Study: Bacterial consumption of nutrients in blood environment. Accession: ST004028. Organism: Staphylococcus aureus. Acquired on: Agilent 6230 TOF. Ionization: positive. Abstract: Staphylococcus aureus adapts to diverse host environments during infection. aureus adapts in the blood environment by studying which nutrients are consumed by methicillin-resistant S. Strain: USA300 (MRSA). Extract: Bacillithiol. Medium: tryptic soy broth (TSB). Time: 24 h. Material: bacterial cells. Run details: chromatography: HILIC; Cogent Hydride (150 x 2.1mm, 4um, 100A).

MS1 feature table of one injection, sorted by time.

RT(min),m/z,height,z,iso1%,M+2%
10.38,697.524,5.9e3,-,-,-
10.39,413.183,5.1e4,1,20,-
10.39,645.537,3.1e4,1,41,-
10.39,230.150,8.2e3,-,-,-
10.39,352.171,6.9e3,-,-,-
10.41,717.348,9.7e3,-,-,-
10.41,136.127,5.7e3,-,-,-
10.43,394.359,1.3e4,-,-,-
10.43,403.025,7.5e3,-,-,-
10.44,130.090,8.1e3,-,-,-
10.46,487.367,1.2e4,-,-,-
10.49,148.125,1.2e4,-,-,-
10.51,342.212,2.2e4,-,-,-
10.58,270.209,2.9e4,1,15,-
10.68,253.218,1.7e4,-,-,-
10.68,364.196,8.1e3,-,-,-
10.76,241.209,5.8e3,-,-,-
10.83,332.190,1.4e4,-,-,-
10.83,250.218,1.1e4,-,-,-
10.83,362.305,8.0e3,2,51,-
10.84,318.176,8.2e3,-,-,-
10.86,133.124,1.7e4,-,-,-
10.86,354.171,8.3e3,-,-,-
10.86,216.928,6.1e3,-,-,-
10.89,794.328,7.9e3,-,-,-
10.89,1045.399,6.1e3,-,-,-
10.91,377.165,3.0e4,-,-,-
10.91,148.130,1.3e4,-,-,-
10.91,407.154,1.0e4,-,-,-
10.91,196.146,8.4e3,-,-,-
10.91,165.146,6.7e3,-,-,-
10.91,400.318,6.5e3,-,-,-
10.93,508.254,1.7e4,1,32,-
10.93,393.209,9.4e3,-,-,-
10.93,399.205,6.5e3,-,-,-
10.94,409.189,5.0e4,1,17,-
10.94,381.044,1.2e4,-,-,-
10.94,423.211,9.9e3,-,-,-
10.94,541.249,9.5e3,-,-,-
10.94,296.142,8.4e3,-,-,-
10.96,298.120,1.6e4,-,-,-
10.96,399.400,1.5e4,-,-,-
10.96,723.591,1.4e4,1,58,-
10.96,256.053,8.8e3,-,-,-
10.96,208.112,8.0e3,-,-,-
10.96,560.086,7.0e3,-,-,-
10.97,177.143,2.7e4,-,-,-
10.97,448.200,2.4e4,1,25,-
10.97,257.156,2.2e4,-,-,-
10.97,284.169,1.4e4,-,-,-
10.97,830.676,1.3e4,1,58,-
10.99,156.046,2.7e4,-,-,-
10.99,245.063,1.1e4,-,-,-
10.99,623.555,8.3e3,-,-,-
10.99,312.119,7.2e3,-,-,-
10.99,645.536,5.8e3,-,-,-
11.01,150.131,3.5e4,-,-,-
11.01,691.617,3.0e4,-,-,-
11.01,210.119,1.5e4,-,-,-
11.01,461.183,9.7e3,-,-,-
11.01,763.386,7.4e3,-,-,-
11.01,293.177,6.0e3,-,-,-
11.01,582.067,5.8e3,-,-,-
11.02,284.082,3.0e4,-,-,-
11.02,385.186,2.0e4,-,-,-
11.02,440.222,1.3e4,1,44,-
11.02,307.180,1.1e4,-,-,-
11.02,265.184,1.1e4,-,-,-
11.02,172.103,8.9e3,-,-,-
11.02,579.296,8.9e3,-,-,-
11.02,807.351,8.5e3,1,48,-
11.02,188.143,8.5e3,-,-,-
11.04,480.225,3.2e4,-,-,-
11.04,158.967,1.5e4,-,-,-
11.04,485.264,1.2e4,-,-,-
11.04,749.300,1.0e4,-,-,-
11.04,421.241,8.0e3,-,-,-
11.04,574.101,6.3e3,-,-,-
11.04,346.208,5.8e3,-,-,-
11.06,217.110,1.8e4,-,-,-
11.06,156.116,1.6e4,-,-,-
11.06,692.620,1.6e4,1,27,-
11.06,199.129,1.2e4,-,-,-
11.06,823.318,1.1e4,-,-,-
11.06,439.234,1.1e4,-,-,-
11.06,336.205,7.6e3,-,-,-
11.06,228.148,6.6e3,-,-,-
11.07,282.125,4.6e4,-,-,-
11.07,395.175,3.4e4,1,19,-
11.07,713.599,2.3e4,1,57,15
11.07,237.097,1.7e4,-,-,-
11.07,281.171,9.7e3,-,-,-
11.07,69.043,7.4e3,-,-,-
11.07,479.214,7.1e3,-,-,-
11.07,494.243,6.2e3,-,-,-
11.07,226.957,6.2e3,-,-,-
11.07,184.096,5.8e3,-,-,-
11.09,216.176,3.0e4,-,-,-
11.09,435.208,1.8e4,-,-,-
11.09,185.122,1.4e4,-,-,-
11.09,238.157,9.5e3,-,-,-
11.09,336.200,7.2e3,-,-,-
11.09,378.197,6.4e3,-,-,-
11.09,136.127,6.3e3,-,-,-
11.09,273.173,6.3e3,-,-,-
11.11,340.163,2.8e4,-,-,-
11.11,496.253,1.5e4,-,-,-
11.11,230.147,1.4e4,-,-,-
11.11,279.152,1.3e4,-,-,-
11.11,149.067,1.2e4,-,-,-
11.11,412.153,1.0e4,-,-,-
11.11,429.172,7.3e3,-,-,-
11.11,142.095,7.0e3,-,-,-
11.11,312.235,6.9e3,-,-,-
11.12,90.091,3.3e4,-,-,-
11.12,178.129,1.1e4,-,-,-
11.12,397.228,7.2e3,-,-,-
11.14,486.396,1.6e4,-,-,-
11.14,717.311,1.2e4,-,-,-
11.14,483.364,1.1e4,-,-,-
11.14,803.234,9.6e3,1,40,-
11.14,448.260,9.1e3,-,-,-
11.14,487.383,8.1e3,-,-,-
11.14,323.181,7.5e3,-,-,-
11.14,400.161,6.4e3,-,-,-
11.14,394.246,5.8e3,-,-,-
11.16,173.079,2.2e4,-,-,-
11.16,288.198,2.0e4,-,-,-
11.16,355.143,1.9e4,-,-,-
11.16,777.452,9.6e3,-,-,-
11.16,389.270,9.4e3,-,-,-
11.16,567.291,8.0e3,-,-,-
11.16,206.069,5.9e3,-,-,-
11.17,445.370,3.9e4,1,31,-
11.17,467.353,3.4e4,1,29,-
11.17,147.074,3.1e4,-,-,-
11.17,111.042,2.6e4,-,-,-
11.17,409.191,2.1e4,1,29,-
11.17,424.198,1.5e4,-,-,-
11.17,86.096,1.3e4,-,-,-
11.17,411.204,1.2e4,-,-,-
11.17,86.060,1.2e4,-,-,-
11.17,228.142,7.4e3,-,-,-
11.19,484.338,3.6e4,2,54,-
11.19,196.147,1.5e4,-,-,-
11.19,945.670,1.3e4,1,57,-
11.19,492.358,1.2e4,-,-,-
11.19,470.377,1.1e4,-,-,-
11.19,490.224,9.7e3,-,-,-
11.19,495.329,9.4e3,2,53,-
11.19,923.691,8.7e3,1,64,-
11.19,769.310,5.8e3,-,-,-
11.21,371.126,1.5e4,-,-,-
11.21,393.216,8.4e3,-,-,-
11.21,431.355,6.4e3,-,-,-
11.21,365.188,5.8e3,-,-,-
11.22,184.148,4.1e4,-,-,-
11.22,302.213,4.1e4,1,20,-
11.22,290.143,2.4e4,-,-,-
11.22,277.173,2.3e4,-,-,-
11.22,253.137,1.6e4,-,-,-
11.22,324.195,1.2e4,-,-,-
11.22,278.212,1.1e4,-,-,-
11.22,430.168,1.1e4,-,-,-
11.22,356.330,9.3e3,-,-,-
11.22,466.233,9.0e3,-,-,-
11.22,342.125,6.9e3,-,-,-
11.22,452.226,6.2e3,-,-,-
11.24,264.109,2.4e4,-,-,-
11.24,425.188,7.4e3,-,-,-
11.24,265.124,6.0e3,-,-,-
11.26,625.446,1.4e4,1,41,-
11.26,750.346,1.2e4,1,39,-
11.26,350.192,7.3e3,-,-,-
11.26,542.258,6.6e3,-,-,-
11.26,348.122,6.4e3,-,-,-
11.26,339.207,6.0e3,-,-,-
11.27,315.307,3.6e4,1,21,-
11.27,252.173,1.6e4,-,-,-
11.27,413.164,1.0e4,-,-,-
11.27,483.743,8.5e3,-,-,-
11.27,375.210,6.5e3,-,-,-
11.27,293.175,6.3e3,-,-,-
11.29,396.168,4.4e4,-,-,-
11.29,191.107,2.7e4,-,-,-
11.29,966.462,1.4e4,1,48,-
11.29,988.443,1.1e4,1,48,-
11.29,553.280,7.5e3,-,-,-
11.31,340.156,3.0e4,-,-,-
11.31,159.590,2.2e4,2,22,-
11.31,277.069,1.7e4,-,-,-
11.31,889.376,1.2e4,-,-,-
11.31,362.140,1.1e4,-,-,-
11.31,879.444,1.0e4,1,47,-
11.31,1067.446,1.0e4,-,-,-
11.31,556.278,1.0e4,-,-,-
11.31,188.612,1.0e4,-,-,-
11.31,299.052,8.5e3,-,-,-
11.31,578.259,6.7e3,-,-,-
11.31,153.079,6.4e3,-,-,-
11.31,857.464,5.8e3,-,-,-
11.32,229.159,4.5e4,-,-,-
11.32,170.133,3.8e4,-,-,-
11.32,262.099,2.9e4,-,-,-
11.32,679.319,1.7e4,1,38,-
11.32,739.336,1.4e4,1,46,-
11.32,373.349,1.2e4,-,-,-
11.32,134.058,6.7e3,-,-,-
11.32,381.205,6.0e3,-,-,-
11.34,367.178,5.4e4,-,-,-
11.34,468.225,3.5e4,1,23,-
11.34,413.273,3.4e4,1,26,-
11.34,507.226,1.1e4,-,-,-
11.34,810.374,1.0e4,1,41,-
11.34,436.248,1.0e4,-,-,-
11.34,624.325,9.0e3,-,-,-
11.34,437.247,6.6e3,-,-,-
11.34,320.259,6.0e3,-,-,-
11.36,251.120,1.3e4,-,-,-
11.36,415.299,1.3e4,-,-,-
11.36,393.315,1.2e4,-,-,-
11.36,266.169,1.2e4,-,-,-
11.37,110.058,3.5e4,-,-,-
11.37,267.154,1.9e4,-,-,-
11.37,264.186,7.4e3,-,-,-
11.37,213.120,6.2e3,-,-,-
11.37,152.582,6.1e3,-,-,-
11.39,454.211,1.6e4,-,-,-
11.39,151.085,1.3e4,-,-,-
11.39,541.257,7.5e3,-,-,-
11.39,285.082,6.6e3,-,-,-
11.41,169.089,4.1e4,-,-,-
11.41,438.218,1.3e4,-,-,-
11.41,509.252,1.2e4,-,-,-
11.41,342.124,7.1e3,-,-,-
11.41,766.353,6.6e3,-,-,-
11.42,322.111,2.9e4,-,-,-
11.42,320.142,1.6e4,-,-,-
11.42,230.152,1.4e4,-,-,-
11.42,664.119,1.3e4,-,-,-
11.42,322.188,1.1e4,-,-,-
11.42,321.148,9.6e3,-,-,-
11.42,722.327,7.1e3,1,66,-
11.44,147.105,4.6e4,-,-,-
11.44,166.135,2.5e4,-,-,-
11.44,99.041,1.0e4,-,-,-
11.44,686.101,8.9e3,1,34,-
11.44,219.140,8.7e3,-,-,-
11.44,544.161,8.4e3,-,-,-
11.44,867.396,8.2e3,-,-,-
11.44,447.180,7.6e3,-,-,-
11.46,186.163,1.7e4,-,-,-
11.46,185.119,1.4e4,-,-,-
11.46,148.127,1.3e4,-,-,-
11.46,580.298,9.4e3,1,38,-
11.46,199.996,8.2e3,-,-,-
11.46,332.569,6.1e3,-,-,-
11.46,243.143,6.0e3,-,-,-
11.47,310.194,8.9e3,-,-,-
11.47,429.175,7.7e3,-,-,-
11.47,191.053,7.3e3,-,-,-
11.49,205.121,3.3e4,-,-,-
11.49,288.198,2.4e4,-,-,-
11.49,165.105,2.2e4,-,-,-
11.49,351.065,1.2e4,-,-,-
11.49,193.100,9.3e3,-,-,-
11.49,94.065,8.8e3,-,-,-
11.49,438.385,7.6e3,-,-,-
11.49,369.248,7.0e3,-,-,-
11.51,543.157,3.4e4,-,-,-
11.51,265.133,2.2e4,-,-,-
11.51,681.334,1.6e4,1,42,-
11.51,265.181,1.0e4,-,-,-
11.51,325.111,8.6e3,-,-,-
11.51,511.200,6.1e3,-,-,-
11.52,341.119,4.0e4,-,-,-
11.52,125.104,1.7e4,-,-,-
11.52,752.378,1.4e4,1,37,-
11.52,143.069,1.1e4,-,-,-
11.52,348.308,1.1e4,-,-,-
11.52,375.112,8.0e3,-,-,-
11.52,208.148,7.5e3,-,-,-
11.52,228.140,6.3e3,-,-,-
11.54,324.104,5.4e4,-,-,-
11.54,212.180,3.1e4,-,-,-
11.54,637.307,1.0e4,-,-,-
11.56,357.223,3.4e4,2,38,-
11.56,749.399,2.0e4,-,-,-
11.56,597.420,1.8e4,2,62,-
11.56,751.390,1.5e4,-,-,-
11.56,757.447,9.8e3,1,51,-
11.56,389.143,8.5e3,-,-,-
11.56,852.478,7.3e3,-,-,-
11.56,635.298,7.3e3,-,-,-
11.56,779.431,7.3e3,-,-,-
11.57,207.065,3.0e4,-,-,-
11.57,586.431,2.5e4,2,59,-
11.57,724.339,2.2e4,-,-,-
11.57,431.175,7.6e3,-,-,-
11.57,251.182,5.9e3,-,-,-
11.59,274.183,5.3e4,1,16,-
11.59,296.166,1.9e4,-,-,-
11.59,339.212,6.3e3,-,-,-
11.59,316.231,5.9e3,-,-,-
11.61,795.373,1.8e4,1,46,-
11.61,347.237,7.8e3,-,-,-
11.61,706.330,6.6e3,-,-,-
11.62,219.091,4.8e4,-,-,-
11.62,200.045,4.8e4,-,-,-
11.62,236.107,3.2e4,-,-,-
11.62,460.129,2.4e4,1,21,-
11.62,438.148,1.9e4,-,-,-
11.62,416.164,1.5e4,-,-,-
11.62,273.168,1.2e4,-,-,-
11.62,377.100,9.8e3,-,-,-
11.62,679.385,9.3e3,-,-,-
11.62,720.206,8.5e3,-,-,-
11.62,657.398,8.2e3,-,-,-
11.62,214.125,8.0e3,-,-,-
11.62,465.363,6.8e3,-,-,-
11.62,258.087,6.4e3,-,-,-
11.62,518.086,6.1e3,-,-,-
11.62,215.132,5.9e3,-,-,-
11.62,268.034,5.7e3,-,-,-
11.64,268.137,1.0e4,-,-,-
11.64,338.204,7.8e3,-,-,-
11.64,630.434,7.4e3,-,-,-
11.64,314.289,6.9e3,-,-,-
11.66,183.164,2.4e4,-,-,-
11.66,301.255,7.2e3,-,-,-
11.67,435.207,2.0e4,-,-,-
11.67,852.394,1.2e4,-,-,-
11.67,824.324,6.3e3,-,-,-
11.69,577.351,3.9e4,1,35,-
11.69,413.226,3.5e4,1,22,-
11.69,253.207,1.6e4,-,-,-
11.69,457.192,9.5e3,-,-,-
11.69,205.135,8.9e3,-,-,-
11.69,238.136,8.1e3,-,-,-
11.69,386.289,8.1e3,-,-,-
11.71,292.204,4.7e4,-,-,-
11.71,177.065,4.2e4,-,-,-
11.71,437.150,3.0e4,-,-,-
11.71,304.130,2.3e4,-,-,-
11.71,564.214,1.5e4,1,31,-
11.71,458.206,1.3e4,-,-,-
11.71,436.220,1.2e4,-,-,-
11.71,697.228,1.1e4,-,-,-
11.71,222.162,1.1e4,-,-,-
11.71,751.351,8.3e3,-,-,-
11.71,207.138,7.9e3,-,-,-
11.71,495.108,7.4e3,-,-,-
11.71,329.200,7.4e3,-,-,-
11.71,851.301,6.2e3,-,-,-
11.71,300.206,6.1e3,-,-,-
11.72,287.176,4.6e4,-,-,-
11.72,266.168,2.9e4,-,-,-
11.72,265.192,2.8e4,-,-,-
11.72,250.182,2.8e4,-,-,-
11.72,309.160,2.5e4,-,-,-
11.72,213.125,2.4e4,-,-,-
11.72,415.171,2.0e4,-,-,-
11.72,499.212,1.7e4,-,-,-
11.72,218.095,1.1e4,-,-,-
11.72,171.057,1.0e4,-,-,-
11.72,272.167,8.3e3,-,-,-
11.74,301.191,2.6e4,-,-,-
11.74,323.177,1.5e4,-,-,-
11.74,909.415,8.7e3,-,-,-
11.74,350.333,8.4e3,-,-,-
11.74,465.264,8.4e3,-,-,-
11.74,377.186,6.4e3,-,-,-
11.76,223.161,2.7e4,-,-,-
11.76,251.191,1.3e4,-,-,-
11.76,303.173,1.0e4,-,-,-
11.76,322.192,9.9e3,-,-,-
11.76,1040.442,8.8e3,-,-,-
11.76,397.228,8.4e3,-,-,-
11.76,624.341,7.2e3,-,-,-
11.76,744.344,6.4e3,-,-,-
11.76,394.240,6.1e3,-,-,-
11.77,204.142,1.3e4,-,-,-
11.77,686.401,1.2e4,-,-,-
11.77,711.242,1.1e4,-,-,-
11.77,226.124,1.0e4,-,-,-
11.77,286.183,9.7e3,-,-,-
11.77,509.123,7.6e3,-,-,-
11.77,130.585,7.3e3,-,-,-
11.77,225.128,7.0e3,-,-,-
11.79,359.172,4.1e4,-,-,-
11.79,451.166,3.4e4,1,22,-
11.79,337.190,2.4e4,1,27,-
11.79,203.144,2.3e4,-,-,-
11.79,429.181,2.0e4,-,-,-
11.79,264.198,1.9e4,-,-,-
11.79,227.147,1.8e4,-,-,-
11.79,218.156,1.8e4,-,-,-
11.79,619.250,1.6e4,-,-,-
11.79,407.201,1.6e4,-,-,-
11.79,391.193,1.6e4,-,-,-
